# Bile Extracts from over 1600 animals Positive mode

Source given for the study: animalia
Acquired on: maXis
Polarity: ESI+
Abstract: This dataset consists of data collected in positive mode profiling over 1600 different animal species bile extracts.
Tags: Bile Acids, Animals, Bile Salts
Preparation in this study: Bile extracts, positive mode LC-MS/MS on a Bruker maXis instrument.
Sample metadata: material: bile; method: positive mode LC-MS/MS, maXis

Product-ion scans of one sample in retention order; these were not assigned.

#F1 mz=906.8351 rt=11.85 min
Masse 113.9425, Int. 97
Masse 145.1069, Int. 44
Masse 146.9809, Int. 47
Masse 158.9599, Int. 144
Masse 159.9735, Int. 50
Masse 183.0490, Int. 54
Masse 226.8920, Int. 79
Masse 226.9503, Int. 999
Masse 227.9546, Int. 106
Masse 294.9367, Int. 144
Masse 362.9142, Int. 398
Masse 419.2888, Int. 51
Masse 430.9155, Int. 464
Masse 430.9922, Int. 46
Masse 498.9027, Int. 111
Masse 566.9013, Int. 60
Masse 575.5039, Int. 44
Masse 636.9554, Int. 50
Masse 769.6343, Int. 73

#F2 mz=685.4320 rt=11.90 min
Masse 111.1171, Int. 65
Masse 226.9562, Int. 123
Masse 276.9415, Int. 52
Masse 280.9854, Int. 64
Masse 319.1879, Int. 228
Masse 339.1452, Int. 54
Masse 619.5645, Int. 58
Masse 683.5548, Int. 68
Masse 683.6281, Int. 53
Masse 685.4365, Int. 999

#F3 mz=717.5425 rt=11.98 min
Masse 105.0724, Int. 19
Masse 158.9404, Int. 18
Masse 158.9648, Int. 27
Masse 175.9541, Int. 24
Masse 184.0699, Int. 18
Masse 226.9519, Int. 121
Masse 227.9502, Int. 18
Masse 243.9258, Int. 39
Masse 243.9433, Int. 50
Masse 244.1303, Int. 19
Masse 245.9405, Int. 21
Masse 306.8968, Int. 22
Masse 313.0437, Int. 34
Masse 349.1964, Int. 999
Masse 350.2017, Int. 168
Masse 351.1927, Int. 36
Masse 647.5740, Int. 19
Masse 715.6433, Int. 43
Masse 717.5390, Int. 386

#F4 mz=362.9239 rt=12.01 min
Masse 120.0463, Int. 47
Masse 158.9643, Int. 999
Masse 162.0365, Int. 48
Masse 226.9489, Int. 160
Masse 361.1467, Int. 198

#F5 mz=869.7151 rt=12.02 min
Masse 158.9658, Int. 78
Masse 226.9513, Int. 999
Masse 256.9613, Int. 60
Masse 270.9736, Int. 92
Masse 291.1974, Int. 69
Masse 294.9348, Int. 70
Masse 317.2082, Int. 103
Masse 319.2047, Int. 68
Masse 321.2281, Int. 65
Masse 324.9213, Int. 53
Masse 327.2333, Int. 65
Masse 330.0154, Int. 57
Masse 362.8983, Int. 54
Masse 362.9173, Int. 64
Masse 392.8824, Int. 67
Masse 430.9045, Int. 145
Masse 583.4208, Int. 65
Masse 799.6511, Int. 67
Masse 867.5981, Int. 55
Masse 867.6916, Int. 252
Masse 869.7192, Int. 374

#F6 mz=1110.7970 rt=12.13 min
Masse 134.0208, Int. 62
Masse 134.9969, Int. 105
Masse 158.9669, Int. 165
Masse 200.9475, Int. 89
Masse 226.9539, Int. 999
Masse 270.9785, Int. 66
Masse 294.9397, Int. 154
Masse 336.9327, Int. 89
Masse 362.9270, Int. 336
Masse 363.9306, Int. 69
Masse 430.9134, Int. 528
Masse 472.9013, Int. 68
Masse 498.8246, Int. 117
Masse 498.9019, Int. 452
Masse 510.9816, Int. 67
Masse 515.9069, Int. 72
Masse 566.8882, Int. 209
Masse 634.8478, Int. 70
Masse 635.8912, Int. 63
Masse 702.8668, Int. 148
Masse 770.8768, Int. 98
Masse 838.8466, Int. 80

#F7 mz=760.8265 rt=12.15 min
Masse 139.0449, Int. 65
Masse 143.0599, Int. 63
Masse 158.9643, Int. 153
Masse 184.0350, Int. 73
Masse 184.0746, Int. 934
Masse 185.0788, Int. 91
Masse 200.8974, Int. 131
Masse 200.9540, Int. 627
Masse 216.9242, Int. 357
Masse 218.9195, Int. 170
Masse 226.9505, Int. 999
Masse 227.9557, Int. 66
Masse 285.9370, Int. 64
Masse 294.9384, Int. 102
Masse 302.9261, Int. 67
Masse 336.9154, Int. 78
Masse 352.8978, Int. 185
Masse 353.9138, Int. 95
Masse 404.9174, Int. 63
Masse 420.8024, Int. 82
Masse 420.8699, Int. 161
Masse 757.5748, Int. 80

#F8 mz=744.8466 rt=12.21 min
Masse 134.9987, Int. 46
Masse 158.9642, Int. 118
Masse 184.0761, Int. 87
Masse 200.9500, Int. 999
Masse 216.9140, Int. 77
Masse 226.9506, Int. 333
Masse 268.8927, Int. 27
Masse 268.9454, Int. 28
Masse 270.9796, Int. 63
Masse 336.9195, Int. 365
Masse 337.9351, Int. 29
Masse 378.8992, Int. 32
Masse 386.8567, Int. 28
Masse 404.8359, Int. 26
Masse 404.8964, Int. 50
Masse 404.9207, Int. 74
Masse 430.9112, Int. 26
Masse 446.8982, Int. 39
Masse 472.8971, Int. 86
Masse 514.8956, Int. 35
Masse 544.2604, Int. 114
Masse 545.2737, Int. 28

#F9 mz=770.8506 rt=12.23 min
Masse 158.9625, Int. 115
Masse 200.9439, Int. 16
Masse 226.9505, Int. 999
Masse 227.9522, Int. 42
Masse 294.9389, Int. 48
Masse 362.9256, Int. 188
Masse 430.9120, Int. 105
Masse 498.8918, Int. 15
Masse 566.8948, Int. 10
Masse 634.8665, Int. 10

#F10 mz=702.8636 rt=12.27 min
Masse 158.9641, Int. 221
Masse 226.9507, Int. 999
Masse 227.9541, Int. 31
Masse 228.9557, Int. 11
Masse 294.9377, Int. 42
Masse 362.9265, Int. 115
Masse 430.8732, Int. 21
Masse 430.9096, Int. 52
Masse 498.8978, Int. 11

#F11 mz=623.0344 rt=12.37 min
Masse 269.9012, Int. 62
Masse 285.9486, Int. 69
Masse 287.9511, Int. 67
Masse 289.9433, Int. 97
Masse 291.9356, Int. 104
Masse 309.9549, Int. 65
Masse 329.9625, Int. 71
Masse 331.9576, Int. 192
Masse 351.9624, Int. 81
Masse 353.9581, Int. 85
Masse 393.9668, Int. 274
Masse 413.9721, Int. 124
Masse 415.9723, Int. 163
Masse 455.9898, Int. 243
Masse 457.9716, Int. 85
Masse 475.9944, Int. 329
Masse 477.9865, Int. 459
Masse 539.9164, Int. 104
Masse 540.0056, Int. 999
Masse 541.0089, Int. 133
Masse 558.0106, Int. 424
Masse 623.0320, Int. 930

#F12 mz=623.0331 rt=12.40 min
Masse 269.9321, Int. 62
Masse 289.9361, Int. 102
Masse 290.9161, Int. 50
Masse 291.9377, Int. 45
Masse 331.9514, Int. 149
Masse 351.9555, Int. 143
Masse 373.9631, Int. 62
Masse 393.9713, Int. 228
Masse 395.9651, Int. 48
Masse 413.9777, Int. 139
Masse 415.9727, Int. 184
Masse 455.9824, Int. 183
Masse 457.9808, Int. 72
Masse 475.9940, Int. 238
Masse 477.9868, Int. 357
Masse 478.9745, Int. 59
Masse 539.8726, Int. 46
Masse 540.0018, Int. 851
Masse 541.0071, Int. 72
Masse 557.9293, Int. 48
Masse 558.0109, Int. 363
Masse 623.0313, Int. 999

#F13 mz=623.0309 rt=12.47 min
Masse 289.9434, Int. 83
Masse 290.9312, Int. 46
Masse 309.9500, Int. 45
Masse 329.9561, Int. 51
Masse 331.9536, Int. 142
Masse 351.9600, Int. 74
Masse 353.9581, Int. 65
Masse 391.9750, Int. 51
Masse 393.9715, Int. 204
Masse 395.9661, Int. 50
Masse 413.9788, Int. 159
Masse 415.9714, Int. 153
Masse 416.9699, Int. 60
Masse 455.9856, Int. 230
Masse 457.9813, Int. 77
Masse 475.9910, Int. 235
Masse 477.9881, Int. 428
Masse 478.9773, Int. 55
Masse 540.0061, Int. 999
Masse 541.0014, Int. 130
Masse 558.0135, Int. 278
Masse 623.0334, Int. 759

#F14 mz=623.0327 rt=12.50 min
Masse 269.9378, Int. 49
Masse 287.9432, Int. 83
Masse 289.9439, Int. 103
Masse 329.9597, Int. 57
Masse 331.9507, Int. 118
Masse 333.9490, Int. 60
Masse 351.9566, Int. 126
Masse 353.9548, Int. 46
Masse 393.9694, Int. 231
Masse 395.9621, Int. 56
Masse 413.9760, Int. 114
Masse 415.9711, Int. 170
Masse 455.9821, Int. 134
Masse 457.9753, Int. 56
Masse 475.9938, Int. 221
Masse 477.9911, Int. 374
Masse 478.9735, Int. 54
Masse 539.9219, Int. 83
Masse 540.0054, Int. 999
Masse 541.0018, Int. 111
Masse 558.0183, Int. 346
Masse 623.0323, Int. 906

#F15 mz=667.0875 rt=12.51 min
Masse 328.8853, Int. 49
Masse 393.9852, Int. 47
Masse 457.3789, Int. 61
Masse 539.9967, Int. 108
Masse 558.0079, Int. 71
Masse 621.8964, Int. 61
Masse 621.9321, Int. 119
Masse 622.0322, Int. 999
Masse 623.0280, Int. 139
Masse 624.0412, Int. 52

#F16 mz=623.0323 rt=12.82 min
Masse 269.9358, Int. 48
Masse 287.9520, Int. 68
Masse 289.9431, Int. 78
Masse 290.9302, Int. 66
Masse 331.9533, Int. 113
Masse 333.9499, Int. 49
Masse 351.9565, Int. 112
Masse 353.9552, Int. 53
Masse 391.9738, Int. 49
Masse 393.9692, Int. 285
Masse 413.9764, Int. 179
Masse 415.9726, Int. 155
Masse 455.9872, Int. 218
Masse 457.9846, Int. 65
Masse 475.9911, Int. 249
Masse 477.9895, Int. 417
Masse 478.9943, Int. 55
Masse 539.8984, Int. 57
Masse 540.0076, Int. 999
Masse 541.0062, Int. 135
Masse 558.0176, Int. 381
Masse 623.0319, Int. 992

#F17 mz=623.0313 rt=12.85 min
Masse 269.9373, Int. 71
Masse 287.9427, Int. 45
Masse 289.9434, Int. 77
Masse 290.9265, Int. 45
Masse 329.9604, Int. 49
Masse 331.9530, Int. 157
Masse 333.9553, Int. 48
Masse 351.9596, Int. 100
Masse 353.9547, Int. 48
Masse 373.9650, Int. 52
Masse 393.9677, Int. 233
Masse 413.9752, Int. 180
Masse 415.9715, Int. 146
Masse 455.9870, Int. 219
Masse 457.9870, Int. 67
Masse 475.9934, Int. 236
Masse 477.9882, Int. 379
Masse 478.9818, Int. 50
Masse 540.0062, Int. 999
Masse 541.0060, Int. 140
Masse 558.0197, Int. 350
Masse 623.0324, Int. 975

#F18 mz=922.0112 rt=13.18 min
Masse 790.0049, Int. 49
Masse 886.2182, Int. 56
Masse 922.0119, Int. 999

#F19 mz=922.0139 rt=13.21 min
Masse 135.0077, Int. 34
Masse 297.1505, Int. 36
Masse 661.9140, Int. 35
Masse 922.0150, Int. 999

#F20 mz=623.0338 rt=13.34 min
Masse 125.9913, Int. 47
Masse 269.9362, Int. 42
Masse 289.9438, Int. 82
Masse 292.9239, Int. 43
Masse 329.9563, Int. 39
Masse 331.9526, Int. 121
Masse 351.9583, Int. 95
Masse 353.9571, Int. 69
Masse 393.9688, Int. 208
Masse 395.9633, Int. 46
Masse 413.9756, Int. 174
Masse 415.9715, Int. 130
Masse 455.9880, Int. 211
Masse 457.9825, Int. 77
Masse 475.9922, Int. 216
Masse 477.9890, Int. 352
Masse 478.9933, Int. 50
Masse 540.0059, Int. 999
Masse 541.0093, Int. 118
Masse 558.0173, Int. 328
Masse 559.0265, Int. 60
Masse 623.0331, Int. 848

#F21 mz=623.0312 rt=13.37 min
Masse 289.9434, Int. 94
Masse 291.9355, Int. 45
Masse 329.9554, Int. 52
Masse 331.9531, Int. 126
Masse 333.9465, Int. 42
Masse 351.9596, Int. 94
Masse 353.9540, Int. 46
Masse 373.9624, Int. 43
Masse 391.9768, Int. 46
Masse 393.9696, Int. 245
Masse 413.9771, Int. 199
Masse 414.9660, Int. 43
Masse 415.9699, Int. 126
Masse 455.9853, Int. 190
Masse 457.9800, Int. 55
Masse 475.9942, Int. 265
Masse 477.9894, Int. 386
Masse 478.9874, Int. 65
Masse 540.0068, Int. 999
Masse 541.0102, Int. 151
Masse 558.0153, Int. 338
Masse 623.0304, Int. 891

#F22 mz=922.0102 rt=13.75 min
Masse 302.1315, Int. 40
Masse 305.2094, Int. 41
Masse 340.9245, Int. 36
Masse 566.9468, Int. 50
Masse 678.9982, Int. 38
Masse 922.0140, Int. 999

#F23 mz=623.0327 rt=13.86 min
Masse 269.9369, Int. 46
Masse 287.9458, Int. 50
Masse 289.9422, Int. 79
Masse 331.9513, Int. 125
Masse 333.9464, Int. 47
Masse 351.9602, Int. 92
Masse 352.9415, Int. 45
Masse 353.9532, Int. 44
Masse 373.9675, Int. 45
Masse 393.9685, Int. 220
Masse 413.9752, Int. 163
Masse 415.9730, Int. 133
Masse 455.9872, Int. 218
Masse 457.9872, Int. 83
Masse 475.9928, Int. 240
Masse 477.9908, Int. 382
Masse 478.9861, Int. 50
Masse 540.0056, Int. 999
Masse 541.0106, Int. 131
Masse 558.0189, Int. 348
Masse 559.0121, Int. 58
Masse 623.0327, Int. 995

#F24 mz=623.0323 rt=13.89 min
Masse 287.9478, Int. 57
Masse 289.9423, Int. 84
Masse 290.9250, Int. 76
Masse 291.9353, Int. 58
Masse 331.9522, Int. 121
Masse 333.9513, Int. 51
Masse 351.9586, Int. 94
Masse 353.9553, Int. 51
Masse 373.9670, Int. 56
Masse 391.9748, Int. 56
Masse 393.9695, Int. 260
Masse 395.9651, Int. 58
Masse 413.9750, Int. 184
Masse 415.9698, Int. 159
Masse 455.9880, Int. 207
Masse 457.9855, Int. 102
Masse 475.9912, Int. 243
Masse 477.9887, Int. 407
Masse 540.0060, Int. 999
Masse 541.0077, Int. 127
Masse 558.0162, Int. 387
Masse 623.0331, Int. 912
